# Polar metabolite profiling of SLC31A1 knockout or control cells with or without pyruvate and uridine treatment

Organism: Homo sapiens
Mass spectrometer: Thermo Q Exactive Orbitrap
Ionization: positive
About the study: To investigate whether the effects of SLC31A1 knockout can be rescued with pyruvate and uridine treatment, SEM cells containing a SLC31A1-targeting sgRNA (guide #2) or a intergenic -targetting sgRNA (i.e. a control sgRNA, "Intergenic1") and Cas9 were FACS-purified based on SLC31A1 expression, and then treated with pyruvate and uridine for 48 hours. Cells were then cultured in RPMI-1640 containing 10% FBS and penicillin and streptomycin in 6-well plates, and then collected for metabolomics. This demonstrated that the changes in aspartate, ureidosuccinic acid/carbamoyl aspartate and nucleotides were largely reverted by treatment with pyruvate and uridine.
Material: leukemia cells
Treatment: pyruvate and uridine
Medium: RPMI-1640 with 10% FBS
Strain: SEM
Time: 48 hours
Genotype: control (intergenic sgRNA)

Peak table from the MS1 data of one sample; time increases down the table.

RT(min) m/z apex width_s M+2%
16.96 163.033 2.8e4 166 -
16.96 151.087 2.7e4 339 -
16.96 710.072 2.6e4 47 -
16.98 244.932 4.4e4 90 -
17.01 452.879 7.6e4 114 -
17.03 221.017 7.1e4 174 -
17.06 165.083 5.9e4 14 -
17.09 375.936 8.5e4 137 -
17.09 274.994 7.7e4 169 -
17.09 278.902 3.5e4 140 -
17.11 102.055 2.5e5 14 -
17.11 197.017 9.4e4 151 -
17.11 141.051 2.8e4 258 -
17.14 239.027 4.7e4 143 -
17.14 304.898 3.3e4 156 -
17.16 390.876 3.2e4 96 -
17.19 378.899 5.1e4 137 -
17.19 418.892 4.7e4 87 -
17.22 315.969 7.9e4 84 -
17.22 393.946 7.4e4 117 -
17.22 142.948 5.9e4 201 -
17.22 273.960 5.4e4 92 -
17.22 140.959 4.4e4 75 -
17.22 147.055 3.2e4 385 -
17.24 221.003 3.6e4 37 -
17.27 266.914 3.6e4 45 -
17.27 344.891 3.4e4 65 -
17.29 135.076 9.0e4 34 -
17.29 165.080 4.6e4 30 -
17.29 165.094 3.9e4 30 -
17.29 166.084 3.2e4 30 -
17.32 422.866 4.6e4 65 -
17.37 374.902 2.0e5 73 10
17.37 143.040 1.8e5 132 -
17.37 297.959 8.5e4 118 -
17.37 438.840 5.6e4 64 -
17.37 119.040 4.0e4 101 -
17.40 89.107 1.4e5 128 -
17.40 179.060 5.4e4 87 -
17.40 137.050 3.6e4 65 -
17.42 72.081 1.7e5 196 -
17.42 161.050 1.5e5 127 -
17.42 237.993 3.3e4 39 -
17.42 242.985 2.6e4 65 -
17.45 296.925 1.3e5 44 -
17.45 164.930 8.7e4 51 -
17.45 202.933 4.2e4 25 -
17.45 300.896 3.8e4 16 -
17.45 400.855 3.7e4 9 -
17.45 219.983 3.4e4 48 -
17.45 165.094 3.0e4 17 -
17.45 440.873 2.7e4 9 -
17.45 146.926 2.6e4 36 -
17.48 362.897 6.9e4 11 -
17.48 218.948 6.2e4 14 -
17.48 184.920 5.5e4 25 -
17.48 322.878 3.4e4 8 -
17.48 444.847 2.7e4 26 -
17.48 240.930 2.6e4 9 -
17.48 466.827 2.6e4 9 -
17.50 356.854 5.9e4 9 -
17.50 396.846 4.8e4 14 -
17.50 266.897 4.3e4 8 -
17.50 462.819 3.7e4 9 -
17.53 315.174 4.5e4 384 -
17.58 130.957 1.7e5 5 -
17.60 329.004 7.5e4 367 -
17.63 140.971 2.6e5 32 -
17.63 111.055 2.1e5 22 -
17.65 84.963 1.6e5 12 -
17.65 186.912 7.9e4 4 -
17.65 202.922 5.7e4 6 -
17.68 250.891 1.3e5 7 -
17.68 226.936 1.1e5 7 -
17.70 123.055 1.5e5 9 -
17.73 484.894 1.5e5 21 -
17.73 73.196 6.3e4 6 -
17.75 466.885 2.6e5 28 -
17.75 938.274 2.2e5 6 -
17.78 332.868 2.4e5 15 -
17.78 801.306 2.3e5 10 -
17.78 315.905 1.6e5 13 -
17.78 100.752 1.6e5 22 -
17.78 77.642 1.5e5 22 -
17.78 286.928 1.4e5 41 -
17.78 88.978 1.2e5 15 -
17.78 199.181 1.2e5 492 -
17.80 128.943 3.8e5 12 -
17.80 102.055 3.7e5 162 -
17.80 740.779 3.5e5 28 -
17.80 488.868 3.0e5 23 -
17.80 572.849 2.9e5 19 -
17.80 960.250 2.7e5 19 -
17.80 510.850 2.2e5 25 -
17.80 594.831 2.1e5 20 -
17.80 274.791 1.9e5 13 -
17.80 700.791 1.9e5 23 -
17.80 70.753 1.6e5 15 -
17.80 73.196 1.1e5 15 -
17.80 98.309 9.5e4 6 -
17.82 84.963 4.1e5 13 -
17.82 717.827 4.0e5 26 -
17.82 561.825 4.0e5 18 -
17.82 969.772 3.5e5 16 -
17.82 292.876 3.3e5 25 -
17.82 128.939 3.3e5 12 -
17.82 168.954 2.9e5 23 -
17.82 656.830 2.8e5 26 -
17.82 939.745 2.7e5 20 -
17.82 526.831 2.3e5 23 -
17.82 761.787 2.3e5 20 -
17.82 678.808 2.1e5 22 -
17.82 70.315 2.0e5 23 -
17.82 294.872 1.6e5 12 -
17.82 700.759 1.4e5 18 -
17.82 169.004 1.3e5 28 -
17.82 91.420 1.0e5 12 -
17.82 70.314 9.1e4 26 -
17.85 771.776 4.0e5 25 -
17.85 466.840 3.9e5 20 -
17.85 583.809 3.9e5 16 -
17.85 709.777 3.7e5 13 -
17.85 170.950 3.6e5 29 -
17.85 813.769 3.5e5 19 -
17.85 870.694 3.3e5 28 -
17.85 550.838 3.2e5 22 -
17.85 711.750 3.1e5 25 -
17.85 123.055 3.0e5 16 -
17.85 315.936 3.0e5 23 -
17.85 812.299 2.6e5 20 -
17.85 593.805 2.6e5 25 -
17.85 302.904 2.4e5 15 -
17.85 104.992 2.1e5 25 -
17.85 398.839 1.9e5 23 -
17.85 783.770 1.9e5 28 -
17.85 686.323 1.8e5 22 -
17.85 408.868 1.7e5 20 -
17.85 82.089 1.5e5 13 -
17.85 689.767 1.4e5 10 -
17.85 72.757 1.3e5 18 -
17.87 834.281 3.6e5 12 -
17.87 949.258 3.3e5 13 -
17.87 770.305 3.1e5 20 -
17.87 823.289 3.1e5 16 -
17.87 678.763 3.0e5 20 -
17.87 747.825 2.9e5 12 -
17.87 981.732 2.9e5 16 -
17.87 908.742 2.5e5 16 -
17.87 462.877 2.5e5 26 -
17.87 72.758 2.4e5 23 -
17.87 896.279 2.1e5 18 -
17.87 739.308 2.0e5 21 -
17.87 919.733 1.9e5 16 -
17.87 79.647 1.9e5 22 -
17.87 803.279 1.6e5 16 -
17.87 789.813 1.6e5 18 -
17.87 203.223 1.4e5 58 -
17.87 400.901 1.3e5 13 -
17.90 729.788 4.1e5 22 -
17.90 603.818 3.9e5 22 -
17.90 888.734 3.8e5 25 -
17.90 848.711 3.2e5 23 -
17.90 824.761 3.0e5 18 -
17.90 519.837 2.8e5 22 -
17.90 980.262 2.2e5 9 -
17.90 528.851 2.1e5 13 -
17.90 972.714 2.0e5 12 -
17.90 75.200 2.0e5 20 -
17.90 660.776 2.0e5 25 -
17.90 217.104 1.9e5 19 -
17.90 991.254 1.8e5 20 -
17.90 918.263 1.6e5 15 -
17.90 77.642 1.6e5 15 -
17.90 88.978 1.3e5 16 -
17.90 85.219 1.2e5 25 -
17.92 572.803 2.7e5 20 -
17.92 759.313 2.5e5 10 -
17.92 762.757 2.1e5 18 -
17.92 79.646 1.1e5 22 -
17.92 107.641 9.6e4 18 -
17.95 889.740 3.6e5 15 -
17.95 356.912 3.6e5 28 -
17.95 539.847 3.0e5 19 -
17.95 728.317 2.9e5 15 -
17.95 793.759 2.7e5 20 -
17.95 938.274 2.6e5 7 -
17.95 843.296 2.2e5 10 -
17.95 115.123 2.0e5 77 -
17.95 82.089 1.8e5 15 -
17.95 413.264 1.8e5 12 -
17.95 831.806 1.6e5 13 -
17.95 792.287 1.5e5 18 -
17.95 91.420 1.3e5 12 -
17.95 186.912 1.3e5 15 -
17.95 77.204 1.0e5 21 -
17.95 75.199 9.8e4 23 -
17.97 637.791 3.5e5 22 -
17.97 645.806 3.3e5 23 -
17.97 128.964 3.3e5 26 -
17.97 970.739 3.2e5 22 -
